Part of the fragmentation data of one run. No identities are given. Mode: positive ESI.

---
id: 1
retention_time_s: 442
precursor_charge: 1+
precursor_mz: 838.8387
ms2:
  226.951: 100
  158.964: 50
  90.977: 46
  362.928: 17
  294.938: 5
  430.909: 5
  303.346: 4
  303.307: 3
  722.418: 3
  782.310: 2
  151.194: 2
  291.033: 2
  300.965: 2
  179.929: 2

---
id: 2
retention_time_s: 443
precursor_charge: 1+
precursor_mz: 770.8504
ms2:
  226.951: 100
  90.977: 53
  158.964: 51
  362.926: 8
  294.938: 4
  224.940: 2
  430.913: 2
  566.473: 2
  212.926: 1
  79.885: 1
  69.917: 1
  65.034: 1

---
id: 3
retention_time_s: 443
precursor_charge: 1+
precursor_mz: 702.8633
ms2:
  226.951: 100
  90.977: 64
  158.964: 56
  221.094: 5
  362.924: 5
  294.938: 3
  226.914: 2
  226.989: 2
  578.753: 1
  600.230: 1
  288.003: 1
  389.893: 1
  106.885: 1
  466.675: 1
  303.344: 1
  147.817: 1
  55.011: 1

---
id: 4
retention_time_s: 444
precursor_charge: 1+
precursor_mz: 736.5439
ms2:
  74.097: 100
  57.071: 16
  303.335: 11
  495.264: 10
  439.202: 8
  551.324: 7
  607.387: 7
  90.977: 4
  698.636: 4
  404.877: 3
  290.337: 3
  225.876: 3
  138.084: 3

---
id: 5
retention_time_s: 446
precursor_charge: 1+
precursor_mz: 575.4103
ms2:
  575.411: 100
  105.070: 20
  423.334: 10
  224.944: 9
  364.294: 6
  135.055: 6
  134.056: 6
  166.977: 6
  306.046: 5
  69.972: 5

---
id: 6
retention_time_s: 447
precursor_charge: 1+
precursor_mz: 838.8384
ms2:
  226.951: 100
  90.977: 46
  158.964: 44
  362.926: 19
  430.914: 7
  294.940: 5
  303.328: 5
  750.562: 2
  113.991: 2
  348.815: 2

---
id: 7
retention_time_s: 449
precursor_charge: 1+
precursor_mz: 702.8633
ms2:
  226.951: 100
  90.977: 74
  158.964: 64
  362.928: 5
  294.936: 2
  89.060: 1
  226.973: 1
  410.181: 1
  196.180: 1
  233.989: 1
  452.762: 1

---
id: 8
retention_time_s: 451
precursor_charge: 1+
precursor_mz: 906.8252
ms2:
  226.951: 100
  158.964: 58
  90.977: 50
  362.926: 23
  430.913: 8
  294.939: 4
  303.321: 4
  213.025: 2
  807.072: 2
  323.819: 2
  498.905: 2
  104.933: 2
  79.985: 2
  226.931: 1

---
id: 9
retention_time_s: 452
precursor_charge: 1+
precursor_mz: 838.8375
ms2:
  226.951: 100
  158.964: 55
  90.977: 51
  362.926: 15
  294.939: 6
  430.912: 5
  303.315: 3
  325.698: 2
  115.144: 2
  519.485: 2

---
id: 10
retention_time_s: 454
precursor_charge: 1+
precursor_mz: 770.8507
ms2:
  226.951: 100
  90.977: 66
  158.964: 59
  362.927: 6
  303.334: 4
  294.939: 4
  485.011: 2
  430.915: 1
  691.494: 1
  135.833: 1
  521.447: 1
  332.330: 1

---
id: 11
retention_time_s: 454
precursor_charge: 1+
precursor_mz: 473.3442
ms2:
  473.344: 100
  217.993: 32
  218.020: 16
  303.323: 15
  64.978: 7

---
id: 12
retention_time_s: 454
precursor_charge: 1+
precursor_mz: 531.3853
ms2:
  531.384: 100
  105.001: 19
  90.977: 13
  224.949: 11
  57.071: 9
  505.972: 7
  73.029: 7
  175.874: 5
  224.975: 5

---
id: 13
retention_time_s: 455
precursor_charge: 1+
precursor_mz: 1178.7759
ms2:
  226.951: 100
  158.964: 33
  362.928: 27
  430.912: 25
  90.977: 23
  303.349: 6
  498.897: 5
  294.938: 5
  303.310: 5
  94.070: 4
  300.008: 4
  829.721: 4
  597.825: 4
  633.697: 3
  721.325: 3
  633.809: 3
  742.335: 3
  695.197: 3
  101.039: 3
  110.859: 3
  96.865: 3

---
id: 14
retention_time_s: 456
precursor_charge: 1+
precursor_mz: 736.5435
ms2:
  74.097: 100
  57.071: 17
  495.265: 10
  224.949: 7
  226.951: 6
  439.200: 5
  383.138: 5
  551.319: 5
  158.964: 4
  396.806: 4
  180.032: 4
  194.033: 3
  98.924: 3

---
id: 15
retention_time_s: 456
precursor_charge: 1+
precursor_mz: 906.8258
ms2:
  226.951: 100
  90.977: 45
  158.964: 44
  362.926: 21
  430.912: 7
  294.938: 6
  303.326: 2
  445.837: 2
  122.847: 2
  164.089: 2
  88.884: 2
  226.974: 2

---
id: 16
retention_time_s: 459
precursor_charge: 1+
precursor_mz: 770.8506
ms2:
  226.951: 100
  90.977: 64
  158.964: 60
  362.926: 10
  303.324: 4
  294.938: 3
  430.916: 2
  226.973: 2
  505.495: 2
  85.006: 1

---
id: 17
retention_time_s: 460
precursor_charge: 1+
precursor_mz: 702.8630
ms2:
  226.951: 100
  90.977: 69
  158.964: 56
  362.926: 5
  303.315: 3
  294.938: 2
  226.973: 1

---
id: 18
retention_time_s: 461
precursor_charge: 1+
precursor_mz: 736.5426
ms2:
  74.097: 100
  57.071: 13
  495.265: 10
  439.202: 7
  551.328: 6
  383.140: 4
  607.390: 3
  327.078: 2

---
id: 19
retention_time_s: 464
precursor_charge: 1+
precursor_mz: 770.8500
ms2:
  226.951: 100
  90.977: 57
  158.964: 55
  362.925: 9
  294.939: 5
  303.314: 2
  303.349: 2
  430.912: 1
  320.767: 1
  558.804: 1
  226.972: 1

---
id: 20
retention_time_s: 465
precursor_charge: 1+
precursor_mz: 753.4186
ms2:
  685.435: 100
  219.743: 27
  198.974: 17
  685.315: 8
  229.213: 7
  499.992: 6
  181.093: 5
  116.150: 5

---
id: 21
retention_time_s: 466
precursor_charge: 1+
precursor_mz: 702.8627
ms2:
  226.951: 100
  90.977: 69
  158.964: 65
  362.924: 4
  303.329: 2
  226.973: 1
  521.818: 1

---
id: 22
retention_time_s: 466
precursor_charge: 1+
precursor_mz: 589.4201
ms2:
  589.421: 100
  105.070: 61
  437.351: 12
  409.318: 9
  224.937: 8
  583.778: 7
  383.341: 6
  485.549: 6
  485.356: 6
  81.053: 5

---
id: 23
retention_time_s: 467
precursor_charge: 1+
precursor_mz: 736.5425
ms2:
  74.097: 100
  57.071: 14
  495.265: 10
  439.202: 7
  551.327: 6
  383.140: 5
  607.390: 3
  327.077: 2

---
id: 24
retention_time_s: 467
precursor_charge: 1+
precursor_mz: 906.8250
ms2:
  226.951: 100
  158.964: 52
  90.977: 47
  362.925: 22
  430.912: 7
  294.938: 5
  303.314: 3
  303.347: 2
  264.329: 2
  520.682: 2
  415.370: 2
  247.844: 2

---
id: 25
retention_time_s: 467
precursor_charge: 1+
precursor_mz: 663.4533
ms2:
  495.266: 100
  439.203: 66
  383.141: 50
  327.078: 38
  551.328: 33
  136.062: 26
  57.071: 23
  303.347: 8
  607.387: 8
  303.304: 7
  55.028: 5
  646.155: 3
  283.752: 3
  429.099: 3
  397.252: 3
  402.332: 3
  397.314: 3
  67.986: 3

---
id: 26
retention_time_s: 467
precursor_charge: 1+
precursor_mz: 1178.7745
ms2:
  226.951: 100
  430.914: 37
  158.964: 35
  362.927: 34
  90.977: 25
  294.937: 6
  498.898: 6
  224.939: 5
  361.926: 3
  362.886: 3
  770.398: 3
  515.504: 3
  875.541: 3
  135.019: 3
  451.523: 3
  458.453: 3

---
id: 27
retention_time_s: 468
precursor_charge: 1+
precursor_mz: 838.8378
ms2:
  226.951: 100
  90.977: 48
  158.964: 48
  362.925: 17
  218.251: 8
  430.912: 5
  294.938: 4
  218.277: 3
  548.478: 2
  407.925: 2
  98.926: 1
  63.031: 1

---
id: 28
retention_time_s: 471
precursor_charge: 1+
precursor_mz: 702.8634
ms2:
  226.951: 100
  90.977: 72
  158.964: 60
  362.926: 6
  294.938: 3
  224.253: 1
  182.170: 1

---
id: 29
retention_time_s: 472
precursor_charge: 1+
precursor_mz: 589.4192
ms2:
  589.419: 100
  105.070: 93
  437.352: 24
  383.341: 12
  485.357: 11
  409.322: 9
  303.325: 4
  79.055: 4
  103.055: 2
  389.119: 2
  454.191: 2
  230.904: 2

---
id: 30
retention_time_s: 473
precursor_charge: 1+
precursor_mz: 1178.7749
ms2:
  226.951: 100
  158.964: 35
  362.925: 32
  430.913: 27
  90.977: 23
  303.313: 6
  498.898: 6
  226.927: 6
  566.890: 5
  294.938: 4
  974.396: 3
  923.480: 3
  611.173: 3
  118.061: 3
  538.995: 3
  135.120: 2

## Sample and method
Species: Escherichia coli
Mass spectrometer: Q Exactive HF
Preparation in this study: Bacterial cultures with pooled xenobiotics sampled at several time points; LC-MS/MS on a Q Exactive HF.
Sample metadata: time: time point 9; method: Q Exactive HF
Data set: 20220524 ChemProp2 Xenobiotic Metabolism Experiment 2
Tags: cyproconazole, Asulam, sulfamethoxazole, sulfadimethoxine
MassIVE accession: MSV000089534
